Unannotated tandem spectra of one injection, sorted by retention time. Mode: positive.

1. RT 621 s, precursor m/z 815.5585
157.102 <4.0>; 184.074 <3.9>; 186.125 <4.4>; 203.048 <3.8>; 284.815 <2.6>; 313.272 <2.9>; 365.108 <3.4>; 447.290 <4.8>; 505.335 <4.9>; 506.342 <2.4>; 579.281 <2.3>; 591.500 <10.7>; 592.506 <2.4>; 621.419 <4.0>; 737.496 <2.3>; 795.538 <3.6>; 815.560 <100.0>

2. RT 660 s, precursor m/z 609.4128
175.135 <4.0>; 203.055 <13.8>; 331.213 <3.6>; 380.241 <3.8>; 438.290 <4.0>; 609.411 <100.0>

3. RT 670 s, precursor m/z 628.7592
365.108 <4.8>; 371.253 <3.5>; 389.251 <6.2>; 409.266 <4.1>; 438.286 <4.3>; 447.293 <6.2>; 496.329 <4.3>; 563.376 <3.8>; 621.416 <3.5>; 628.761 <100.0>

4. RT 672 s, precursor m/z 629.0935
175.133 <3.1>; 186.125 <4.4>; 313.200 <3.2>; 365.107 <4.4>; 389.255 <2.7>; 409.269 <3.3>; 438.293 <3.2>; 447.293 <7.1>; 505.305 <2.8>; 505.340 <3.7>; 525.349 <2.9>; 563.379 <3.3>; 621.426 <4.3>; 629.093 <100.0>

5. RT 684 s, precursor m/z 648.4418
117.091 <3.4>; 233.175 <3.8>; 331.207 <3.1>; 338.101 <3.3>; 365.104 <3.6>; 389.251 <3.0>; 409.269 <5.6>; 409.769 <3.3>; 447.294 <4.6>; 496.332 <3.8>; 505.323 <3.3>; 563.375 <3.9>; 621.420 <4.3>; 645.556 <4.1>; 648.442 <100.0>

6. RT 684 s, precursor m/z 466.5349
184.892 <5.7>; 466.535 <100.0>

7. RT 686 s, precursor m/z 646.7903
157.104 <41.5>; 322.203 <44.8>; 380.752 <70.5>; 389.257 <78.7>; 409.764 <100.0>; 417.248 <47.5>; 423.275 <59.0>; 438.285 <53.6>; 447.290 <78.7>; 505.338 <79.2>; 563.383 <55.7>; 632.423 <96.7>

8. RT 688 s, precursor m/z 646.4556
117.091 <49.7>; 365.109 <100.0>; 380.243 <65.8>; 389.253 <95.7>; 417.245 <55.9>; 438.288 <87.6>; 447.287 <75.8>; 496.331 <58.4>; 505.338 <71.4>; 545.369 <55.3>; 621.421 <51.6>; 622.430 <55.9>; 632.089 <68.9>; 632.424 <81.4>

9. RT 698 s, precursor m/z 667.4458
365.109 <10.6>; 371.234 <5.2>; 380.250 <4.8>; 389.250 <4.6>; 438.292 <4.9>; 452.779 <4.7>; 475.293 <5.9>; 481.298 <6.0>; 525.348 <6.8>; 649.409 <6.3>; 651.433 <6.5>; 651.774 <5.6>; 667.450 <100.0>

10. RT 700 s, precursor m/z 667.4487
87.044 <3.4>; 215.146 <4.8>; 365.101 <3.3>; 371.246 <4.0>; 380.245 <2.7>; 409.271 <3.5>; 423.270 <3.0>; 438.285 <6.2>; 447.289 <4.6>; 452.786 <3.0>; 467.316 <3.5>; 505.338 <3.8>; 525.853 <2.7>; 533.326 <3.7>; 539.344 <2.7>; 563.377 <5.1>; 591.375 <2.8>; 592.370 <3.2>; 651.433 <4.4>; 652.095 <4.1>; 667.447 <100.0>

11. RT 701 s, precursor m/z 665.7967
117.087 <70.1>; 158.967 <48.8>; 175.131 <52.4>; 438.294 <50.0>; 447.297 <51.2>; 467.809 <59.1>; 481.808 <65.9>; 505.345 <75.6>; 506.325 <65.2>; 539.350 <79.2>; 554.384 <63.4>; 591.372 <72.6>; 651.438 <92.1>; 651.769 <100.0>; 652.119 <50.6>

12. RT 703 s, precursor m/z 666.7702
87.046 <7.4>; 175.134 <7.1>; 244.165 <6.9>; 365.107 <14.6>; 380.246 <8.5>; 389.254 <9.0>; 394.741 <5.8>; 409.265 <17.5>; 417.253 <6.5>; 438.796 <8.7>; 447.293 <10.6>; 448.294 <5.8>; 467.309 <6.5>; 475.290 <12.2>; 481.308 <6.7>; 563.378 <10.8>; 591.370 <6.5>; 621.431 <8.3>; 649.409 <8.6>; 651.769 <6.1>; 666.769 <100.0>

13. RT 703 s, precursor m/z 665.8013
157.124 <38.2>; 365.103 <55.1>; 380.249 <41.6>; 423.271 <43.0>; 438.287 <80.2>; 438.789 <70.5>; 447.294 <57.5>; 452.799 <41.6>; 475.289 <39.6>; 505.337 <50.7>; 621.417 <41.1>; 651.427 <100.0>; 651.768 <51.7>

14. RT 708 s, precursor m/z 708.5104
203.054 <4.1>; 365.106 <5.1>; 439.210 <11.4>; 495.269 <65.1>; 496.276 <24.4>; 551.328 <90.7>; 552.333 <31.9>; 553.338 <7.8>; 607.392 <91.2>; 608.397 <46.6>; 609.397 <7.8>; 663.455 <100.0>; 664.457 <45.5>; 665.455 <8.9>; 705.465 <4.1>; 708.508 <3.9>

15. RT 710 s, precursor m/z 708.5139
203.054 <11.7>; 365.107 <7.7>; 439.203 <12.7>; 495.266 <77.7>; 496.273 <18.2>; 551.329 <100.0>; 552.333 <30.4>; 553.336 <6.9>; 607.392 <94.6>; 608.394 <41.6>; 609.390 <7.5>; 663.310 <3.7>; 663.456 <87.1>; 664.454 <53.4>; 665.457 <13.3>; 686.453 <3.9>; 706.133 <5.2>; 708.517 <3.5>

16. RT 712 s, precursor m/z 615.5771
615.448 <2.3>; 615.579 <100.0>

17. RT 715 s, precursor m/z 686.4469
203.053 <4.0>; 417.252 <4.0>; 423.269 <3.1>; 452.278 <6.7>; 467.305 <3.6>; 475.296 <4.7>; 481.305 <5.6>; 533.333 <3.8>; 539.859 <4.9>; 649.407 <3.3>; 670.766 <5.9>; 671.101 <5.0>; 671.460 <4.4>; 686.449 <100.0>

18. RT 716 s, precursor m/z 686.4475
87.044 <4.5>; 341.195 <4.1>; 423.263 <5.0>; 475.278 <3.7>; 533.326 <4.9>; 554.373 <3.7>; 559.523 <3.8>; 563.370 <4.3>; 592.385 <3.7>; 621.419 <5.2>; 649.408 <6.7>; 670.788 <4.5>; 671.112 <5.7>; 679.469 <5.0>; 683.446 <5.2>; 686.447 <100.0>

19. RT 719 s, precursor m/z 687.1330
314.210 <3.4>; 380.243 <3.5>; 409.273 <5.8>; 409.770 <4.0>; 438.289 <7.6>; 447.297 <3.8>; 448.299 <3.8>; 467.312 <6.8>; 475.292 <2.9>; 505.330 <3.7>; 559.521 <4.8>; 670.789 <4.0>; 680.440 <3.7>; 685.436 <40.0>; 687.135 <100.0>

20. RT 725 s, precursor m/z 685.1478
365.102 <62.3>; 438.786 <63.9>; 447.293 <100.0>; 467.302 <83.6>; 467.810 <72.1>; 683.435 <67.2>

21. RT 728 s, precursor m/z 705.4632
203.054 <9.2>; 417.254 <8.9>; 475.276 <8.4>; 481.318 <14.3>; 510.330 <8.7>; 539.347 <8.4>; 551.329 <10.5>; 686.808 <8.9>; 687.475 <10.6>; 690.126 <13.6>; 690.464 <14.8>; 705.465 <100.0>

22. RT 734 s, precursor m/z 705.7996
203.049 <6.9>; 365.105 <9.3>; 394.246 <6.3>; 423.265 <14.0>; 481.306 <8.7>; 597.398 <6.5>; 663.451 <9.7>; 690.459 <9.5>; 705.798 <100.0>

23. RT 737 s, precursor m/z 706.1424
365.108 <12.2>; 389.252 <6.3>; 438.288 <6.6>; 447.295 <6.4>; 467.308 <7.7>; 505.332 <6.3>; 510.331 <5.5>; 525.350 <6.5>; 525.866 <5.4>; 551.331 <7.7>; 554.371 <6.0>; 706.146 <100.0>

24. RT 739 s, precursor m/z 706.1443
351.225 <5.2>; 365.101 <5.9>; 447.291 <8.3>; 467.309 <10.6>; 496.326 <5.4>; 663.459 <7.0>; 706.147 <100.0>

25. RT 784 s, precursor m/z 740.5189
95.085 <3.0>; 120.965 <20.3>; 135.117 <4.3>; 138.977 <2.3>; 145.994 <2.3>; 164.008 <64.5>; 247.244 <4.0>; 265.255 <11.9>; 308.295 <5.6>; 339.286 <4.1>; 365.108 <2.2>; 415.222 <2.7>; 433.230 <2.5>; 441.235 <3.2>; 461.201 <2.6>; 577.521 <41.0>; 578.523 <16.9>; 579.527 <4.3>; 599.500 <39.8>; 600.506 <17.4>; 601.504 <4.7>; 603.535 <100.0>; 604.542 <28.5>; 617.520 <3.3>; 697.478 <35.3>; 698.483 <18.5>; 737.494 <3.8>; 740.518 <49.3>

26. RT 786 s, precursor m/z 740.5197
95.085 <2.8>; 109.100 <2.7>; 120.966 <13.6>; 135.116 <4.0>; 164.009 <30.7>; 247.244 <3.1>; 265.252 <10.6>; 308.295 <4.5>; 339.291 <6.4>; 441.235 <2.7>; 577.518 <20.1>; 578.519 <9.9>; 599.500 <23.3>; 600.502 <8.6>; 601.514 <2.2>; 603.535 <100.0>; 604.540 <24.5>; 697.479 <15.6>; 698.482 <6.3>; 699.486 <2.2>; 740.520 <24.0>

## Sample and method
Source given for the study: food metagenome
Instrument: maXis
This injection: extract: ethanol; method: dilution 1x
Title: GFOP - Food - Plate16 fruit/veg
Keywords: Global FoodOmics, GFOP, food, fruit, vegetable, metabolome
